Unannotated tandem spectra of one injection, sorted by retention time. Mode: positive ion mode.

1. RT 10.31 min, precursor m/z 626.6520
m/z 190.9012 / 6% | 284.8116 / 3% | 331.9581 / 4% | 353.9556 / 3% | 394.9795 / 3% | 414.9742 / 5% | 415.9724 / 3% | 416.9703 / 3% | 456.9837 / 3% | 457.9925 / 4% | 475.9961 / 4% | 477.9982 / 4% | 478.9948 / 4% | 540.0052 / 4% | 541.0100 / 20% | 542.0083 / 5% | 559.0232 / 5% | 622.0264 / 5% | 622.9484 / 4% | 623.0302 / 100% | 624.0323 / 67% | 625.0338 / 10%

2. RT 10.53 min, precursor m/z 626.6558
m/z 190.9027 / 7% | 191.9003 / 2% | 289.9398 / 3% | 394.9693 / 3% | 413.9784 / 3% | 414.9718 / 3% | 416.9750 / 3% | 456.9876 / 4% | 477.0005 / 3% | 477.9875 / 7% | 478.9896 / 7% | 479.9937 / 3% | 540.0058 / 5% | 541.0112 / 16% | 542.0126 / 4% | 559.0168 / 9% | 560.0195 / 3% | 622.0253 / 5% | 623.0312 / 100% | 623.9709 / 5% | 624.0356 / 57% | 625.0365 / 7%

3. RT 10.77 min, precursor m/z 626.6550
m/z 190.9010 / 7% | 245.9362 / 3% | 310.9512 / 3% | 331.9586 / 3% | 393.9683 / 3% | 394.9655 / 2% | 415.9748 / 5% | 456.9995 / 2% | 457.9919 / 3% | 476.9908 / 3% | 478.9873 / 5% | 479.9930 / 4% | 540.0134 / 4% | 541.0093 / 15% | 542.0057 / 7% | 559.0169 / 6% | 560.0167 / 3% | 622.0269 / 3% | 623.0319 / 100% | 623.3786 / 3% | 624.0349 / 70% | 625.0425 / 9%

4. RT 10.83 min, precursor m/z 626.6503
m/z 168.0043 / 3% | 190.9039 / 9% | 331.9530 / 3% | 354.9467 / 3% | 413.9789 / 3% | 456.9980 / 5% | 458.9841 / 3% | 475.9972 / 3% | 477.9937 / 6% | 478.9915 / 9% | 540.0085 / 7% | 541.0083 / 21% | 542.0068 / 11% | 559.0206 / 6% | 560.0207 / 4% | 622.0368 / 7% | 623.0309 / 100% | 623.3881 / 4% | 624.0340 / 74% | 625.0308 / 9%

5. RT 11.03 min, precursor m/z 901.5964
m/z 87.0463 / 5% | 157.1216 / 5% | 475.2838 / 4% | 533.3353 / 6% | 591.3705 / 4% | 649.4167 / 4% | 707.4514 / 4% | 765.4747 / 3% | 881.5720 / 3% | 899.1316 / 3% | 901.5972 / 100%

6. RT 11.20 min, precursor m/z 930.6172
m/z 157.1251 / 3% | 261.1763 / 3% | 417.2463 / 3% | 475.2860 / 3% | 533.3241 / 4% | 591.3764 / 4% | 649.4094 / 4% | 765.4969 / 7% | 823.5383 / 2% | 881.5803 / 4% | 928.1329 / 4% | 928.6447 / 4% | 930.6165 / 100%

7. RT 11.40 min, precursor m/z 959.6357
m/z 87.0452 / 5% | 307.2695 / 3% | 475.2882 / 4% | 533.3368 / 3% | 591.3732 / 5% | 649.4128 / 5% | 707.4594 / 3% | 765.4963 / 3% | 824.5525 / 4% | 881.5906 / 3% | 957.1605 / 3% | 957.6694 / 6% | 959.6392 / 100%

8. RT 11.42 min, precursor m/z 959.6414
m/z 87.0455 / 4% | 200.1227 / 3% | 307.2607 / 3% | 417.2421 / 4% | 533.3306 / 3% | 591.3802 / 5% | 649.4149 / 5% | 707.4537 / 6% | 765.4944 / 5% | 766.4915 / 3% | 823.5250 / 5% | 881.5880 / 4% | 957.1564 / 4% | 957.6622 / 6% | 959.6373 / 100%

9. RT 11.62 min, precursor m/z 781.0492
m/z 117.0959 / 44% | 157.1254 / 48% | 215.1474 / 49% | 409.2664 / 45% | 409.7726 / 66% | 436.2804 / 44% | 438.2982 / 46% | 467.3127 / 100% | 474.3113 / 49% | 492.6624 / 43% | 493.9901 / 54% | 496.3189 / 46% | 505.3373 / 39% | 513.3390 / 42% | 525.3482 / 82% | 532.3577 / 39% | 554.8674 / 55% | 583.3950 / 49% | 641.4359 / 50% | 679.4570 / 39% | 699.9787 / 49% | 729.4953 / 43%

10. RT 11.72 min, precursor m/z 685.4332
m/z 685.4358 / 100%

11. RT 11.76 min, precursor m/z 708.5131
m/z 439.2015 / 16% | 495.2678 / 75% | 496.2720 / 25% | 497.2740 / 5% | 551.3296 / 97% | 552.3340 / 31% | 553.3410 / 8% | 607.3909 / 100% | 608.3926 / 49% | 609.3934 / 10% | 663.4543 / 100% | 664.4557 / 38% | 665.4564 / 10% | 705.4664 / 9%

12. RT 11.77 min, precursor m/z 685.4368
m/z 685.2433 / 1% | 685.4356 / 100%

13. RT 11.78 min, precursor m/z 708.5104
m/z 439.2059 / 7% | 495.2658 / 71% | 496.2667 / 28% | 497.2716 / 5% | 551.3275 / 84% | 552.3317 / 34% | 553.3304 / 8% | 607.3912 / 100% | 608.3966 / 42% | 609.3926 / 8% | 663.4526 / 90% | 664.4552 / 38% | 665.4602 / 10% | 705.8064 / 4%

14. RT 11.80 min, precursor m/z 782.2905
m/z 124.0881 / 36% | 125.0822 / 7% | 157.1209 / 5% | 380.2469 / 5% | 416.2761 / 5% | 435.2859 / 11% | 438.2812 / 6% | 495.2652 / 14% | 496.3338 / 7% | 512.6781 / 6% | 525.3468 / 5% | 525.8555 / 5% | 551.3333 / 11% | 554.3750 / 6% | 607.3937 / 13% | 608.3956 / 7% | 612.4155 / 6% | 612.9138 / 7% | 641.9460 / 5% | 663.4520 / 12% | 728.5000 / 7% | 782.2877 / 100%

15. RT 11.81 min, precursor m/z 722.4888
m/z 495.2682 / 12% | 496.2646 / 4% | 551.3271 / 10% | 552.3320 / 4% | 607.3917 / 13% | 608.3945 / 7% | 609.3945 / 2% | 663.4560 / 10% | 664.4628 / 5% | 685.4363 / 100% | 686.4395 / 26%

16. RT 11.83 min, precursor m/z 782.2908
m/z 117.0896 / 6% | 124.0882 / 9% | 186.1259 / 5% | 415.9395 / 7% | 435.2899 / 10% | 438.2892 / 6% | 467.3103 / 10% | 467.8139 / 7% | 474.3185 / 5% | 487.3270 / 5% | 525.3547 / 14% | 525.8461 / 5% | 554.3759 / 9% | 583.4050 / 8% | 607.3903 / 5% | 612.4142 / 9% | 641.4316 / 6% | 670.4558 / 7% | 699.4751 / 10% | 699.9724 / 6% | 757.5131 / 6% | 782.2867 / 100%

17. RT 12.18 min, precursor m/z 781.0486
m/z 117.0907 / 50% | 409.2727 / 64% | 415.9378 / 56% | 416.2720 / 50% | 467.3088 / 100% | 474.3146 / 67% | 493.6680 / 55% | 496.3310 / 92% | 496.8289 / 74% | 512.6761 / 50% | 525.3488 / 80% | 554.3655 / 79% | 554.8733 / 68% | 583.3922 / 57% | 583.8948 / 54% | 612.4194 / 59% | 641.4396 / 73% | 670.4540 / 64% | 670.9473 / 57% | 699.9661 / 62% | 728.4923 / 62% | 758.0295 / 54%

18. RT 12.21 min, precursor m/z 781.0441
m/z 371.2344 / 40% | 380.2477 / 43% | 389.2549 / 37% | 409.2645 / 47% | 409.7664 / 37% | 454.9793 / 45% | 467.3062 / 100% | 473.9768 / 56% | 493.3287 / 52% | 496.3290 / 81% | 525.3477 / 61% | 532.0339 / 38% | 532.3696 / 46% | 554.3707 / 77% | 583.3884 / 52% | 583.8984 / 51% | 612.4169 / 42% | 612.9130 / 39% | 641.4383 / 71% | 670.4535 / 47% | 699.4721 / 68% | 738.5080 / 39%

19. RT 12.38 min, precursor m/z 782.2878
m/z 186.1230 / 4% | 409.2626 / 5% | 435.2857 / 3% | 454.9708 / 3% | 467.3092 / 4% | 474.3189 / 5% | 496.3345 / 3% | 496.8324 / 5% | 525.3561 / 6% | 525.8521 / 4% | 532.0281 / 4% | 554.3669 / 6% | 554.8697 / 4% | 583.3979 / 5% | 612.4130 / 5% | 641.4327 / 6% | 670.4517 / 4% | 699.4755 / 4% | 699.9811 / 4% | 729.4933 / 3% | 757.5194 / 4% | 782.2869 / 100%

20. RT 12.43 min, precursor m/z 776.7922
m/z 117.0911 / 44% | 186.1261 / 51% | 351.2268 / 30% | 380.2472 / 48% | 409.2659 / 79% | 415.9382 / 70% | 435.2851 / 39% | 438.2852 / 100% | 447.2836 / 35% | 454.9680 / 55% | 467.3072 / 59% | 467.8074 / 38% | 473.9819 / 71% | 474.3150 / 37% | 513.0109 / 35% | 525.3607 / 34% | 532.3509 / 43% | 583.3883 / 46% | 612.4135 / 40% | 670.9560 / 47% | 699.4844 / 35% | 728.4972 / 49%

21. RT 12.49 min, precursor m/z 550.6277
m/z 550.6299 / 100%

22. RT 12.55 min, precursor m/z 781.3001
m/z 157.1059 / 32% | 377.2512 / 47% | 380.2491 / 43% | 409.2670 / 68% | 409.7752 / 33% | 415.9381 / 41% | 438.2878 / 83% | 454.9688 / 51% | 467.3073 / 49% | 473.9807 / 34% | 474.3174 / 35% | 493.3320 / 50% | 496.3302 / 100% | 525.3561 / 41% | 554.8758 / 36% | 583.3887 / 53% | 583.9005 / 39% | 612.4104 / 88% | 612.9111 / 40% | 641.4341 / 61% | 670.4518 / 51% | 699.4781 / 65%

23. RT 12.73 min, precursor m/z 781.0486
m/z 215.1455 / 56% | 415.9410 / 70% | 416.2735 / 47% | 435.2838 / 62% | 438.2879 / 66% | 467.3152 / 74% | 473.9815 / 62% | 474.3154 / 53% | 493.3289 / 60% | 493.6573 / 56% | 496.3238 / 81% | 513.0084 / 48% | 525.3544 / 100% | 532.3637 / 56% | 551.3765 / 51% | 554.3713 / 61% | 570.7277 / 52% | 583.3977 / 72% | 583.8947 / 49% | 612.4179 / 56% | 670.4513 / 59% | 699.4818 / 68%

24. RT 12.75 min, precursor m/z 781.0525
m/z 157.1049 / 50% | 175.1333 / 49% | 380.2485 / 52% | 396.9207 / 45% | 409.2682 / 100% | 435.2860 / 90% | 438.2856 / 92% | 454.9702 / 59% | 473.9729 / 78% | 496.3290 / 43% | 525.3528 / 44% | 551.7037 / 53% | 583.3970 / 44% | 583.8912 / 62% | 612.4182 / 68% | 612.9145 / 55% | 641.4294 / 68% | 641.9329 / 63% | 670.9557 / 70% | 728.5011 / 54% | 728.9938 / 42% | 737.4950 / 60%

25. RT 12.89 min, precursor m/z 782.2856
m/z 371.2405 / 4% | 380.2445 / 4% | 409.2658 / 4% | 438.2863 / 4% | 474.3178 / 7% | 512.6721 / 5% | 525.3517 / 7% | 525.8487 / 6% | 554.3713 / 3% | 554.8723 / 6% | 571.0463 / 3% | 583.3889 / 10% | 583.8981 / 4% | 612.9155 / 4% | 641.4348 / 4% | 641.9308 / 4% | 670.4600 / 5% | 670.9539 / 5% | 699.4706 / 6% | 699.9793 / 4% | 728.5029 / 3% | 782.2875 / 100%

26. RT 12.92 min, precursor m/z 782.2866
m/z 186.1236 / 4% | 380.2418 / 4% | 409.2684 / 6% | 415.9413 / 5% | 435.2811 / 4% | 438.2863 / 6% | 447.2900 / 3% | 454.9637 / 4% | 467.3079 / 4% | 467.8106 / 3% | 496.3311 / 8% | 512.6685 / 4% | 513.0027 / 3% | 583.8876 / 3% | 612.4073 / 5% | 612.9123 / 4% | 641.4410 / 6% | 641.9364 / 4% | 699.4665 / 4% | 728.9938 / 4% | 737.5041 / 3% | 782.2872 / 100%

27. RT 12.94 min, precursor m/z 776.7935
m/z 313.2012 / 54% | 409.2682 / 63% | 415.9377 / 81% | 435.2873 / 67% | 438.2876 / 98% | 438.7878 / 56% | 467.3100 / 77% | 473.9791 / 58% | 474.3146 / 100% | 493.3310 / 83% | 493.6637 / 51% | 513.0129 / 66% | 525.3639 / 76% | 532.3525 / 66% | 554.3734 / 89% | 583.3999 / 63% | 612.9127 / 75% | 641.4366 / 66% | 670.4531 / 83% | 699.4721 / 61% | 729.0046 / 60% | 737.5128 / 51%

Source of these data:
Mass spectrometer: maXis
Method: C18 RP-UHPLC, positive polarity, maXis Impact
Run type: blank
Title: GFOP - Food - Plate18 fermentedLQ
